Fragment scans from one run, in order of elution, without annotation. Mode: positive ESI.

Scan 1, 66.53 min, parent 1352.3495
mass/charge | Relative
--- | ---
281.1256 | 16
324.9294 | 13
339.1061 | 7
341.0468 | 52
355.0101 | 100
371.0622 | 79
372.3705 | 7
429.0570 | 79
445.0418 | 83
503.1879 | 23
519.1119 | 17
521.1932 | 6
1317.2094 | 7
1334.5040 | 8

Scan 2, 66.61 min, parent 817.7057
mass/charge | Relative
--- | ---
183.9782 | 100
184.9977 | 19
185.9640 | 6
798.7285 | 8
799.7355 | 19

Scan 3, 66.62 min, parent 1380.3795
mass/charge | Relative
--- | ---
1248.6029 | 16
1318.2036 | 100
1320.3176 | 78
1322.4585 | 35
1336.1281 | 32
1344.4888 | 13

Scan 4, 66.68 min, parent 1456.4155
mass/charge | Relative
--- | ---
325.9785 | 27
579.5274 | 22
615.4548 | 37
838.6482 | 26
1043.7539 | 27
1062.0649 | 21
1154.0756 | 25
1197.7273 | 37
1356.2427 | 41
1374.9313 | 20
1408.9323 | 23
1412.2804 | 38
1426.1801 | 18
1438.3317 | 100

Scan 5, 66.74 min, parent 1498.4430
mass/charge | Relative
--- | ---
599.6138 | 44
649.5502 | 60
718.8528 | 50
806.9641 | 36
848.6293 | 37
878.6057 | 91
879.4585 | 100
880.4402 | 39
884.0485 | 19
897.5889 | 19
898.4921 | 78
899.5474 | 50
1135.2529 | 34
1194.2435 | 22

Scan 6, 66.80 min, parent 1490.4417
mass/charge | Relative
--- | ---
579.2615 | 27
814.0764 | 45
873.6543 | 30
878.8381 | 28
887.7157 | 35
891.4895 | 60
899.5669 | 100
1210.8413 | 64
1259.7826 | 37
1290.0209 | 57
1303.0332 | 57
1357.7112 | 58
1430.4496 | 33
1460.2362 | 38

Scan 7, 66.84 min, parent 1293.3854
mass/charge | Relative
--- | ---
340.9807 | 44
355.0647 | 48
356.0862 | 88
371.0511 | 85
429.1429 | 100
431.1749 | 55
443.2048 | 45
445.0978 | 77
837.5862 | 59
1080.1045 | 44
1206.4106 | 49
1231.2710 | 67
1234.2854 | 81
1277.1490 | 99

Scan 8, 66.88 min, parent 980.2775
mass/charge | Relative
--- | ---
149.0451 | 87
167.0557 | 19
221.0845 | 81
225.0431 | 63
239.0952 | 44
281.0515 | 76
285.0101 | 42
299.0621 | 100
341.0184 | 62
344.9767 | 21
355.0702 | 94
359.0292 | 96
415.0373 | 46
429.0887 | 24

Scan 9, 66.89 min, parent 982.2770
mass/charge | Relative
--- | ---
149.0449 | 100
221.0844 | 73
225.0430 | 64
239.0948 | 38
281.0513 | 69
285.0099 | 27
299.0620 | 88
300.0623 | 26
341.0182 | 46
355.0700 | 66
357.0679 | 27
359.0288 | 73
360.0293 | 32
361.0260 | 38

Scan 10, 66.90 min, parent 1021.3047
mass/charge | Relative
--- | ---
639.6359 | 32
641.7263 | 35
784.6133 | 39
835.6581 | 36
838.8950 | 49
858.9878 | 33
893.0742 | 34
903.6675 | 53
946.7996 | 42
958.8201 | 43
990.7748 | 30
993.0140 | 56
1003.8475 | 100
1005.0037 | 70

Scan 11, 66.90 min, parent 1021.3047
mass/charge | Relative
--- | ---
641.6223 | 42
818.7581 | 37
839.0796 | 54
839.8778 | 70
933.1064 | 24
933.7162 | 24
945.0190 | 37
947.1597 | 26
962.2438 | 26
963.6029 | 87
984.9104 | 40
986.9783 | 32
1002.7980 | 80
1003.8514 | 100

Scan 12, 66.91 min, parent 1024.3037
mass/charge | Relative
--- | ---
280.9640 | 26
341.0475 | 22
355.0625 | 59
371.0483 | 25
445.1239 | 45
502.9893 | 16
837.7510 | 22
838.7404 | 29
964.1354 | 21
967.0033 | 17
977.9076 | 20
1006.1074 | 100
1007.1946 | 37
1008.0801 | 18

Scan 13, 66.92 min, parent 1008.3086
mass/charge | Relative
--- | ---
281.0544 | 50
355.1145 | 42
429.2240 | 100
503.1733 | 53
837.8610 | 32
838.8230 | 54
920.0142 | 24
923.8647 | 74
948.1259 | 23
948.7787 | 17
963.2574 | 26
972.1561 | 25
989.9438 | 85
990.9226 | 78

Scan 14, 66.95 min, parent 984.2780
mass/charge | Relative
--- | ---
149.0449 | 100
221.0846 | 64
223.0805 | 31
225.0430 | 49
281.0522 | 47
299.0619 | 65
300.0620 | 35
301.0591 | 45
355.0703 | 40
356.0707 | 32
357.0674 | 56
359.0289 | 54
360.0295 | 37
361.0267 | 48

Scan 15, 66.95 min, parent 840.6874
mass/charge | Relative
--- | ---
197.0653 | 24
237.1856 | 4
655.7143 | 21
656.7109 | 3
713.7579 | 3
763.6017 | 4
777.8069 | 3
779.7671 | 12
780.7242 | 100
781.7145 | 31
793.7019 | 5
795.7463 | 29
823.0122 | 3
823.8658 | 7

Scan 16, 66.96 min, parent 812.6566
mass/charge | Relative
--- | ---
184.0728 | 17
197.0892 | 8
207.9228 | 4
627.5958 | 100
629.6758 | 6
671.6306 | 5
725.7618 | 4
752.7563 | 16
753.6238 | 44
754.6700 | 4
777.7621 | 5
793.9580 | 4
794.7986 | 12
795.6508 | 33

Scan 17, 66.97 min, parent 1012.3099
mass/charge | Relative
--- | ---
431.0939 | 20
504.2029 | 37
614.5254 | 18
809.9087 | 19
823.7533 | 17
880.7892 | 17
923.9119 | 38
950.1034 | 14
951.2174 | 20
953.7246 | 14
955.9141 | 55
994.1378 | 100
995.0527 | 59
1004.4905 | 21

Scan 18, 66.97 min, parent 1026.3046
mass/charge | Relative
--- | ---
280.9976 | 17
341.0658 | 25
355.0900 | 31
371.4090 | 32
431.1393 | 16
447.0076 | 36
505.1945 | 15
795.8738 | 19
837.8030 | 29
838.8195 | 24
864.8721 | 17
965.8927 | 17
1008.2632 | 100
1009.1328 | 24

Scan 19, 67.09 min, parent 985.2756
mass/charge | Relative
--- | ---
149.0451 | 100
151.0419 | 56
221.0844 | 62
223.0808 | 57
225.0434 | 57
227.0387 | 46
283.0485 | 60
299.0622 | 50
300.0629 | 47
301.0594 | 77
357.0679 | 60
360.0299 | 45
361.0266 | 76
362.0257 | 48

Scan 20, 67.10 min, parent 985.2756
mass/charge | Relative
--- | ---
281.0175 | 49
282.0866 | 39
282.9952 | 84
283.9796 | 37
342.9808 | 43
357.0304 | 47
430.0913 | 36
431.0800 | 100
432.0858 | 78
433.0781 | 73
505.1168 | 63
506.0995 | 65
507.1009 | 68
969.2557 | 40

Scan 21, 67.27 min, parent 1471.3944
mass/charge | Relative
--- | ---
475.0541 | 12
741.6849 | 22
854.6816 | 23
869.6414 | 36
870.5453 | 21
871.6760 | 21
876.5092 | 35
877.5820 | 100
1019.1364 | 39
1079.3829 | 39
1216.3821 | 11
1257.9087 | 42
1347.3722 | 24
1428.1064 | 37

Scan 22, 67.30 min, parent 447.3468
mass/charge | Relative
--- | ---
99.1142 | 15
141.0893 | 68
149.0322 | 6
289.1175 | 100
307.2036 | 27
431.0686 | 5

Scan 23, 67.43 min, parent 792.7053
mass/charge | Relative
--- | ---
492.4191 | 37
493.4367 | 45
494.4472 | 39
495.4542 | 37
520.4600 | 23
521.4883 | 24
549.5404 | 17
574.5315 | 18
575.5343 | 30
602.5652 | 34
603.5680 | 57
651.5612 | 24
774.8102 | 18
775.7124 | 100

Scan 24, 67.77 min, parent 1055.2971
mass/charge | Relative
--- | ---
149.0450 | 96
221.0846 | 96
225.0431 | 65
239.0952 | 45
281.0515 | 67
285.0101 | 43
299.0623 | 91
300.0628 | 27
341.0184 | 37
355.0703 | 100
356.0712 | 39
357.0679 | 35
359.0290 | 62
361.0268 | 25

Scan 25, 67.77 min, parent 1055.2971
mass/charge | Relative
--- | ---
149.0450 | 82
221.0845 | 88
225.0431 | 60
239.0952 | 42
281.0515 | 57
285.0100 | 41
299.0622 | 81
300.0625 | 27
341.0185 | 34
355.0703 | 100
356.0709 | 53
359.0293 | 59
360.0292 | 28
415.0376 | 28

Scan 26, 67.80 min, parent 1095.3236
mass/charge | Relative
--- | ---
932.8947 | 11
949.3021 | 11
977.9883 | 10
1006.6486 | 11
1033.3192 | 14
1035.1661 | 46
1035.9373 | 10
1049.1067 | 12
1050.2917 | 21
1059.0620 | 14
1060.0311 | 13
1063.3103 | 13
1077.1360 | 100
1078.1327 | 55

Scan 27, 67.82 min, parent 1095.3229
mass/charge | Relative
--- | ---
258.1329 | 15
342.1061 | 45
371.1841 | 40
437.3277 | 27
460.4816 | 18
594.4044 | 56
631.6368 | 85
799.8127 | 52
894.6270 | 29
1027.8708 | 63
1037.1660 | 23
1059.7278 | 21
1079.4226 | 82
1080.0359 | 100

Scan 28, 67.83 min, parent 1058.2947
mass/charge | Relative
--- | ---
149.0450 | 100
221.0845 | 88
225.0433 | 61
239.0950 | 47
281.0516 | 52
285.0104 | 41
299.0623 | 76
300.0627 | 39
301.0587 | 46
355.0708 | 80
356.0701 | 57
357.0686 | 67
359.0298 | 51
361.0275 | 44

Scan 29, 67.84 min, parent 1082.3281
mass/charge | Relative
--- | ---
281.0384 | 31
355.1860 | 100
356.0851 | 23
415.1112 | 57
429.2339 | 29
820.4033 | 20
842.7594 | 50
921.2715 | 34
982.0870 | 42
1024.0134 | 40
1037.4325 | 53
1038.4042 | 24
1065.1908 | 88
1066.3898 | 37

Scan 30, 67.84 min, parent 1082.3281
mass/charge | Relative
--- | ---
281.0285 | 28
355.1007 | 100
429.0654 | 27
503.2154 | 32
577.0221 | 27
798.3003 | 19
880.1077 | 23
923.5840 | 19
1020.8434 | 21
1024.0162 | 17
1024.7240 | 25
1037.2722 | 26
1050.0050 | 21
1064.0372 | 92

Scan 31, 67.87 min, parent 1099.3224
mass/charge | Relative
--- | ---
323.2452 | 25
341.1447 | 41
810.7085 | 39
815.7833 | 46
893.5522 | 24
926.3059 | 19
937.8429 | 37
939.8704 | 49
995.7498 | 19
1008.0286 | 31
1054.0437 | 24
1063.0659 | 32
1080.0421 | 21
1081.1771 | 100

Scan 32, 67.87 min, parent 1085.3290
mass/charge | Relative
--- | ---
432.1981 | 54
730.0496 | 57
802.3550 | 37
826.7596 | 36
832.9774 | 59
837.8213 | 48
956.0667 | 50
967.3010 | 55
1025.0842 | 56
1026.6001 | 67
1027.9497 | 73
1039.6671 | 100
1040.5499 | 41
1067.3958 | 55

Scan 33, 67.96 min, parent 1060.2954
mass/charge | Relative
--- | ---
149.0448 | 100
221.0845 | 84
223.0810 | 54
225.0432 | 46
281.0507 | 46
283.0485 | 40
299.0621 | 53
300.0620 | 45
301.0589 | 67
355.0703 | 44
356.0715 | 61
357.0673 | 91
358.0677 | 48
361.0260 | 66

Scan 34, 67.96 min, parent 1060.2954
mass/charge | Relative
--- | ---
280.9691 | 35
283.0244 | 39
355.1010 | 44
356.0642 | 57
357.0446 | 100
358.0582 | 53
359.0684 | 34
431.1154 | 35
432.1220 | 31
433.1018 | 28
505.1595 | 40
506.1146 | 25
507.1209 | 34
1060.2843 | 93

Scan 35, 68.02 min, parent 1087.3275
mass/charge | Relative
--- | ---
430.3423 | 30
650.4853 | 37
837.7365 | 35
954.5715 | 33
991.4520 | 33
996.2963 | 48
1006.3235 | 31
1024.0776 | 30
1027.0604 | 38
1038.9525 | 39
1041.9363 | 100
1057.5437 | 58
1068.6486 | 36
1070.0522 | 69

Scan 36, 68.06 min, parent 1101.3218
mass/charge | Relative
--- | ---
596.4639 | 18
837.7760 | 28
838.9907 | 29
886.4355 | 26
931.0491 | 20
1038.0896 | 20
1041.0577 | 22
1042.7235 | 19
1055.0459 | 18
1064.8929 | 33
1066.0781 | 71
1071.0585 | 20
1083.1964 | 100
1084.1095 | 43

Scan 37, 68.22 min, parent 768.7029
mass/charge | Relative
--- | ---
468.4990 | 32
469.4589 | 25
493.5190 | 24
494.5159 | 68
495.5056 | 86
496.5174 | 46
497.4927 | 40
522.5641 | 78
523.5249 | 100
550.5919 | 32
551.5526 | 43
578.5999 | 31
579.6029 | 54
751.7434 | 29

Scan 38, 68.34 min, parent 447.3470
mass/charge | Relative
--- | ---
99.1258 | 16
141.1053 | 69
148.9905 | 6
289.1049 | 100
307.2272 | 36
431.1445 | 8

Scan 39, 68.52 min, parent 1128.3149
mass/charge | Relative
--- | ---
149.0450 | 81
221.0843 | 89
225.0430 | 73
239.0950 | 46
281.0515 | 53
285.0100 | 43
299.0621 | 74
300.0620 | 24
341.0181 | 48
355.0702 | 100
356.0708 | 46
359.0291 | 77
360.0296 | 31
415.0372 | 22

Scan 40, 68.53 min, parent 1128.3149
mass/charge | Relative
--- | ---
149.0449 | 72
221.0843 | 82
225.0429 | 62
239.0948 | 43
281.0513 | 54
285.0098 | 42
299.0619 | 73
341.0180 | 44
344.9763 | 17
355.0700 | 100
359.0288 | 83
400.9850 | 16
415.0370 | 26
429.0891 | 20

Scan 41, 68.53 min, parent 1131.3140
mass/charge | Relative
--- | ---
149.0449 | 100
221.0842 | 91
222.0846 | 40
225.0429 | 73
239.0948 | 45
281.0514 | 59
285.0099 | 45
299.0620 | 73
300.0621 | 37
355.0695 | 78
356.0703 | 65
357.0678 | 47
359.0286 | 68
360.0288 | 46

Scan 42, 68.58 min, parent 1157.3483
mass/charge | Relative
--- | ---
355.0788 | 70
357.1268 | 42
429.2631 | 100
431.2797 | 24
532.8353 | 26
543.5106 | 50
725.7328 | 56
838.9347 | 30
955.3634 | 27
991.9886 | 36
1098.3081 | 42
1099.9346 | 60
1113.3193 | 52
1140.2633 | 54

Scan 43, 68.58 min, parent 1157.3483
mass/charge | Relative
--- | ---
342.6738 | 47
355.0551 | 100
356.0951 | 24
429.1371 | 69
430.2951 | 37
437.5309 | 17
766.7002 | 20
839.8402 | 27
952.9315 | 30
967.7521 | 20
972.5588 | 19
1094.2889 | 25
1100.9308 | 49
1112.2532 | 22

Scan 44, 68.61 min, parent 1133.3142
mass/charge | Relative
--- | ---
149.0451 | 100
221.0844 | 83
222.0850 | 35
223.0810 | 40
225.0431 | 68
239.0951 | 42
281.0520 | 38
299.0623 | 56
301.0593 | 48
355.0699 | 53
356.0710 | 43
357.0679 | 66
359.0302 | 45
361.0267 | 55

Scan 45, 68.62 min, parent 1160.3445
mass/charge | Relative
--- | ---
283.2372 | 29
325.9077 | 32
357.0829 | 27
358.2138 | 27
431.0736 | 42
449.1985 | 26
507.1961 | 31
549.0653 | 56
677.7629 | 42
835.7710 | 31
882.0454 | 31
903.0925 | 100
1007.1027 | 30
1116.2516 | 45

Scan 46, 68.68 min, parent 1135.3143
mass/charge | Relative
--- | ---
149.0447 | 100
221.0845 | 96
222.0840 | 42
223.0817 | 63
225.0428 | 62
227.0379 | 49
239.0939 | 48
299.0614 | 57
301.0589 | 52
343.0181 | 43
356.0704 | 48
357.0674 | 71
358.0674 | 42
361.0299 | 81

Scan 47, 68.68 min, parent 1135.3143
mass/charge | Relative
--- | ---
283.0428 | 34
341.0596 | 23
343.0121 | 28
355.0558 | 32
356.0800 | 43
357.0610 | 69
358.1049 | 46
359.0955 | 41
429.1332 | 26
430.1035 | 33
431.1439 | 100
432.1063 | 65
433.1760 | 71
434.2035 | 23

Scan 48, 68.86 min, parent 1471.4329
mass/charge | Relative
--- | ---
677.7485 | 4
873.4807 | 25
877.7106 | 3
897.5557 | 8
991.1169 | 6
1126.5768 | 3
1152.1694 | 5
1201.3506 | 8
1275.5612 | 5
1412.1683 | 6
1422.0759 | 4
1423.4166 | 100
1444.1747 | 10
1454.6804 | 20

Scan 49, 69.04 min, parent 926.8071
mass/charge | Relative
--- | ---
351.2701 | 11
576.5602 | 12
597.5501 | 58
598.5509 | 100
643.5551 | 19
644.5553 | 35
645.5540 | 27
646.5649 | 47
648.6271 | 11
669.5619 | 34
670.5669 | 86
671.5624 | 16
672.6346 | 37
909.0332 | 12

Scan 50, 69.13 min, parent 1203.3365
mass/charge | Relative
--- | ---
149.0451 | 98
221.0846 | 100
225.0431 | 77
239.0950 | 52
281.0515 | 67
285.0099 | 42
299.0622 | 90
300.0630 | 27
341.0184 | 50
355.0706 | 85
356.0709 | 31
359.0293 | 80
360.0295 | 29
415.0378 | 28

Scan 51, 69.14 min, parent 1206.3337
mass/charge | Relative
--- | ---
281.0250 | 47
282.9946 | 38
341.0142 | 38
342.9998 | 36
355.0220 | 57
356.0610 | 54
357.0382 | 60
429.1588 | 79
430.0618 | 82
431.1170 | 100
432.1508 | 40
504.1738 | 39
505.2180 | 54
1189.4016 | 31

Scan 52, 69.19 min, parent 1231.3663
mass/charge | Relative
--- | ---
281.1820 | 20
325.0941 | 12
355.3112 | 76
361.4090 | 49
415.1350 | 34
429.1960 | 69
503.1589 | 47
751.6965 | 55
1024.2701 | 44
1124.1724 | 16
1144.2964 | 63
1216.9459 | 100

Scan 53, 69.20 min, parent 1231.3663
mass/charge | Relative
--- | ---
341.0074 | 100
356.1703 | 59
627.3641 | 100
719.7927 | 86
853.6029 | 65
863.6127 | 72
1028.1115 | 30
1151.8875 | 60
1184.5505 | 52
1185.5577 | 79
1186.3276 | 37
1196.3007 | 45
1200.7118 | 36
1218.1892 | 32

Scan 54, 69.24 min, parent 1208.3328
mass/charge | Relative
--- | ---
281.0355 | 53
283.0611 | 54
343.0317 | 66
355.1068 | 54
356.0533 | 56
357.0610 | 100
358.0930 | 49
429.1642 | 50
430.1499 | 73
431.0956 | 95
432.1756 | 84
433.1538 | 71
505.0897 | 51
506.1261 | 51

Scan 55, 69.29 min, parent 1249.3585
mass/charge | Relative
--- | ---
341.9984 | 19
391.4031 | 24
519.2130 | 20
723.7078 | 19
908.2031 | 39
967.7513 | 18
996.0873 | 20
1066.9811 | 38
1168.2341 | 18
1174.9857 | 23
1186.3092 | 21
1189.9270 | 22
1205.3765 | 28
1231.2175 | 100

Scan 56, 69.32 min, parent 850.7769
mass/charge | Relative
--- | ---
548.5339 | 16
549.6119 | 46
550.5957 | 53
551.6378 | 37
552.5471 | 17
569.4967 | 38
571.5928 | 17
575.6178 | 27
576.6638 | 43
577.5867 | 91
578.5829 | 100
579.5707 | 83
597.5858 | 69
833.9135 | 84

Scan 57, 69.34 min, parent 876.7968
mass/charge | Relative
--- | ---
571.5172 | 100
572.4895 | 55
593.5822 | 21
594.5497 | 11
597.6776 | 12
599.5511 | 10
619.5154 | 89
620.5161 | 72
621.4923 | 67
622.5270 | 49
647.6559 | 24
648.5934 | 18
858.8489 | 16
859.8815 | 14

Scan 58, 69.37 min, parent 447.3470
mass/charge | Relative
--- | ---
85.1034 | 16
99.0985 | 14
141.0959 | 68
148.9275 | 6
287.8674 | 3
289.0916 | 100
307.1852 | 27
431.0919 | 7

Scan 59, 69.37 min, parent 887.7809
mass/charge | Relative
--- | ---
586.6228 | 5
587.6622 | 8
588.5709 | 14
589.6082 | 17
590.6169 | 15
600.6748 | 7
601.5652 | 15
602.5853 | 11
603.5220 | 6
631.4183 | 6
851.9323 | 5
868.9806 | 7
869.8795 | 23
870.8850 | 100

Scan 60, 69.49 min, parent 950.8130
mass/charge | Relative
--- | ---
600.5521 | 2
601.6895 | 7
602.6269 | 12
603.5988 | 13
605.6027 | 2
649.6351 | 3
650.5656 | 13
651.5950 | 17
652.6016 | 11
653.6801 | 13
915.9287 | 5
933.1704 | 6
933.8989 | 100
934.5540 | 4

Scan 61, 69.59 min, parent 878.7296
mass/charge | Relative
--- | ---
573.5980 | 4
575.6439 | 9
576.6486 | 3
595.6309 | 48
596.6110 | 16
597.6030 | 100
598.5770 | 37
599.5381 | 6
600.6124 | 2
601.6520 | 5
621.6050 | 48
622.6011 | 20
623.6108 | 50
624.5729 | 18

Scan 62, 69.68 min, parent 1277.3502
mass/charge | Relative
--- | ---
280.9699 | 47
324.9888 | 16
340.9879 | 30
342.0849 | 26
355.0445 | 100
356.0873 | 40
357.0496 | 29
429.1226 | 88
430.0744 | 40
431.0988 | 41
503.1280 | 61
504.1308 | 40
505.1580 | 39
1245.4452 | 21

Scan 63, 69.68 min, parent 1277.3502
mass/charge | Relative
--- | ---
267.0845 | 9
281.1438 | 38
282.0655 | 14
325.0072 | 12
327.0257 | 9
341.0332 | 37
342.0628 | 21
355.0682 | 100
356.0685 | 46
429.1024 | 83
430.1149 | 48
503.1304 | 52
504.1298 | 31
1244.3873 | 11

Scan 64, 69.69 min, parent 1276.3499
mass/charge | Relative
--- | ---
266.9894 | 11
281.0354 | 43
325.0448 | 15
326.9492 | 11
341.1215 | 45
355.0672 | 98
369.1529 | 5
415.0667 | 11
429.1138 | 100
503.1105 | 54
577.2278 | 10
1242.7792 | 7
1243.4381 | 7
1259.2269 | 6

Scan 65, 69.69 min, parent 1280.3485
mass/charge | Relative
--- | ---
281.0709 | 50
283.1099 | 29
341.0198 | 31
342.0519 | 25
343.0159 | 35
355.1144 | 100
356.0899 | 58
357.0284 | 85
429.1102 | 79
430.0724 | 63
431.0999 | 100
432.0646 | 45
504.1092 | 42
505.0996 | 63

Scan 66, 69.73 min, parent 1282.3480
mass/charge | Relative
--- | ---
283.1583 | 38
342.0636 | 26
355.0826 | 44
356.1057 | 42
357.1114 | 100
358.0844 | 34
359.1494 | 27
429.1482 | 36
430.1035 | 45
431.1359 | 59
432.1570 | 36
505.1318 | 28
506.1487 | 25
507.1346 | 26

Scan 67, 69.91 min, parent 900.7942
mass/charge | Relative
--- | ---
576.6229 | 3
577.5814 | 3
599.5837 | 7
600.5824 | 20
601.5873 | 30
602.5859 | 18
603.5957 | 22
604.5881 | 9
605.5931 | 8
626.6826 | 4
627.5991 | 5
865.8602 | 8
882.8784 | 18
883.8269 | 100

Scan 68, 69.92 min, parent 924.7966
mass/charge | Relative
--- | ---
575.6301 | 4
577.6240 | 9
578.6127 | 22
579.5885 | 19
599.6609 | 4
601.6207 | 13
625.6023 | 21
627.6029 | 13
650.6891 | 3
651.6118 | 5
653.6264 | 3
889.8976 | 7
907.8436 | 100
908.7721 | 3

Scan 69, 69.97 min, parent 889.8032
mass/charge | Relative
--- | ---
551.6169 | 6
588.5677 | 21
589.5623 | 43
590.5514 | 48
591.5974 | 36
592.5846 | 23
601.5900 | 12
602.5886 | 26
603.6046 | 42
604.5779 | 39
617.6215 | 6
854.9139 | 12
871.8894 | 26
872.8359 | 100

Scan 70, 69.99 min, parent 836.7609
mass/charge | Relative
--- | ---
537.5253 | 45
538.5513 | 72
539.5555 | 59
550.5607 | 25
551.5276 | 23
561.5759 | 26
562.5619 | 89
563.5322 | 100
564.5466 | 35
565.5672 | 29
576.5494 | 70
577.5672 | 75
579.5507 | 23
819.8218 | 29

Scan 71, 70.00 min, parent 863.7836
mass/charge | Relative
--- | ---
562.5851 | 18
563.5847 | 38
564.5892 | 50
565.5895 | 45
566.5803 | 37
576.5918 | 29
577.5900 | 39
578.5800 | 35
588.6021 | 22
589.5936 | 51
590.5923 | 46
603.6036 | 30
604.6177 | 30
846.8759 | 100

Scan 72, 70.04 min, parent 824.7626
mass/charge | Relative
--- | ---
523.5541 | 13
524.5356 | 35
525.5477 | 23
549.6063 | 33
550.5616 | 100
551.5380 | 93
552.5463 | 26
553.5537 | 21
577.5945 | 11
578.5793 | 39
579.5724 | 38
806.8209 | 7
807.8198 | 15

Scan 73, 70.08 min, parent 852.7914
mass/charge | Relative
--- | ---
550.5455 | 31
551.5963 | 73
552.5474 | 99
553.5482 | 54
571.5098 | 39
576.6545 | 22
577.5739 | 60
578.5895 | 94
579.5548 | 100
580.5569 | 71
581.5497 | 54
597.6102 | 50
599.5177 | 35
835.8496 | 50

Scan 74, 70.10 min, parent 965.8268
mass/charge | Relative
--- | ---
552.6334 | 9
604.5824 | 7
664.5721 | 7
719.1345 | 7
878.0812 | 23
880.9318 | 10
903.0656 | 6
905.7455 | 13
908.1429 | 6
930.4619 | 12
931.0677 | 13
947.4261 | 26
948.0885 | 100
948.9746 | 35

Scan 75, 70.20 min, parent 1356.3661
mass/charge | Relative
--- | ---
343.1174 | 5
344.9831 | 7
355.0849 | 6
429.0787 | 7
430.3881 | 4
431.3591 | 11
505.2855 | 8
506.1201 | 18
654.3209 | 14
1295.4167 | 10
1356.3640 | 100

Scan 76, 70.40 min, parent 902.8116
mass/charge | Relative
--- | ---
601.6138 | 29
602.6165 | 93
603.6091 | 100
604.6157 | 36
605.6136 | 35
867.9449 | 11
884.9052 | 13
885.8667 | 85

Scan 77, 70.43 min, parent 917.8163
mass/charge | Relative
--- | ---
575.4723 | 4
601.6831 | 18
602.6178 | 28
603.7448 | 12
604.5997 | 25
616.5978 | 4
617.5605 | 50
618.5878 | 100
619.6230 | 19
620.6326 | 23
774.6178 | 4
882.8956 | 46
899.9432 | 9
900.9348 | 73

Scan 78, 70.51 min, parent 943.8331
mass/charge | Relative
--- | ---
576.7496 | 23
601.5676 | 42
602.6171 | 46
604.4623 | 33
616.4756 | 22
618.5037 | 20
630.7012 | 18
644.7050 | 33
659.5280 | 21
660.7996 | 22
661.6785 | 59
908.5863 | 43
925.9419 | 100
926.8452 | 71

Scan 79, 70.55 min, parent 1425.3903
mass/charge | Relative
--- | ---
329.1714 | 29
341.1746 | 25
355.0973 | 14
415.2620 | 12
429.1044 | 100
430.1463 | 81
431.1776 | 66
504.1835 | 5
1392.1619 | 28

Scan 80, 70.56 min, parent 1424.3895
mass/charge | Relative
--- | ---
294.9391 | 5
325.0662 | 24
341.1728 | 30
355.1384 | 71
401.0413 | 3
415.2175 | 15
429.1533 | 100
501.6592 | 3
503.2457 | 41
577.4733 | 11
1185.3231 | 10
1332.5131 | 8
1364.2142 | 4
1406.4335 | 6

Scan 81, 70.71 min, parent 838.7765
mass/charge | Relative
--- | ---
537.5665 | 16
538.5743 | 42
539.5642 | 37
550.5560 | 15
551.5767 | 22
552.5861 | 25
553.5508 | 24
563.5842 | 29
564.5730 | 89
565.5831 | 100
578.5846 | 43
579.6132 | 47
778.7023 | 15
821.8750 | 18

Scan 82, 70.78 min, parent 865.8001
mass/charge | Relative
--- | ---
564.5782 | 56
565.5710 | 93
566.6031 | 88
567.5934 | 44
568.5964 | 30
577.6084 | 58
578.5818 | 71
579.5875 | 66
580.5746 | 51
590.5787 | 48
591.5702 | 100
592.5791 | 95
605.5925 | 30
848.8619 | 56

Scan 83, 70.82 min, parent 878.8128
mass/charge | Relative
--- | ---
576.6184 | 3
577.6642 | 33
578.6385 | 96
579.5710 | 100
580.4912 | 3
603.6394 | 14
604.6178 | 53
605.5914 | 65
606.5697 | 4
607.5825 | 3
860.8367 | 2
861.8352 | 28

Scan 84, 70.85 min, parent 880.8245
mass/charge | Relative
--- | ---
577.5562 | 12
578.5891 | 29
579.5820 | 72
580.5657 | 100
581.5677 | 49
599.5641 | 54
604.6747 | 12
605.6323 | 33
606.5938 | 53
607.5742 | 47
623.5203 | 19
624.5651 | 16
625.5826 | 29
863.8567 | 34

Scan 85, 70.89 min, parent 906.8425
mass/charge | Relative
--- | ---
601.5942 | 33
603.6499 | 17
604.6344 | 47
605.6385 | 100
606.6165 | 95
607.6193 | 41
621.5822 | 41
622.5607 | 29
623.5961 | 24
625.5933 | 67
649.6263 | 68
650.5953 | 38
888.9139 | 38
889.8981 | 32

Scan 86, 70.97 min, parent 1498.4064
mass/charge | Relative
--- | ---
325.0894 | 9
341.1318 | 30
355.1146 | 100
371.1870 | 3
415.1874 | 10
429.1097 | 51
503.1628 | 21
946.0917 | 5
1241.9432 | 6
1243.0101 | 7
1259.2507 | 4
1275.2979 | 9
1368.6099 | 9
1465.4304 | 6

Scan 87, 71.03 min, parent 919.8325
mass/charge | Relative
--- | ---
591.5042 | 5
592.5103 | 15
601.6272 | 5
603.0430 | 7
603.7727 | 15
604.6217 | 18
617.4937 | 8
618.6560 | 15
619.5704 | 49
620.6106 | 100
874.7219 | 5
884.8813 | 24
901.8365 | 12
902.8276 | 25

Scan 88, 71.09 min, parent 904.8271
mass/charge | Relative
--- | ---
601.5718 | 4
602.6060 | 11
603.5978 | 40
604.6035 | 99
605.5823 | 100
606.5972 | 10
607.6046 | 8
630.5938 | 2
631.5723 | 3
869.8812 | 3
886.8422 | 6
887.8605 | 37

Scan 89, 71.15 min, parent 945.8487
mass/charge | Relative
--- | ---
578.6582 | 54
602.5582 | 22
603.6566 | 49
604.6980 | 100
606.7523 | 27
617.6331 | 42
618.6348 | 74
620.7280 | 35
661.5381 | 23
885.5999 | 44
887.1653 | 31
900.8428 | 60
927.8876 | 96
928.9297 | 86

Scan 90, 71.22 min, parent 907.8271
mass/charge | Relative
--- | ---
593.6595 | 3
601.6125 | 3
603.6528 | 9
604.6277 | 4
605.6959 | 2
606.6422 | 2
623.5686 | 37
624.5912 | 20
625.5946 | 100
626.5833 | 51
627.6053 | 25
628.6136 | 12
635.6343 | 3
651.6150 | 4

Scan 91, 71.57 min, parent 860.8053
mass/charge | Relative
--- | ---
561.5734 | 37
563.5833 | 50
575.6604 | 11
578.6461 | 5
587.6227 | 34
589.7297 | 10
601.6759 | 11
602.6337 | 5
603.6292 | 11
604.6284 | 8
826.0535 | 6
842.8806 | 15
843.8618 | 100
844.8350 | 4

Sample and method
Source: Mus musculus
Acquired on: LTQ Orbitrap Velos Pro
Sample: material: lung; method: lipidomics LC-MS/MS positive mode, LTQ Orbitrap Velos Pro; treatment: mock inoculation (PBS); time: 7 days
Project: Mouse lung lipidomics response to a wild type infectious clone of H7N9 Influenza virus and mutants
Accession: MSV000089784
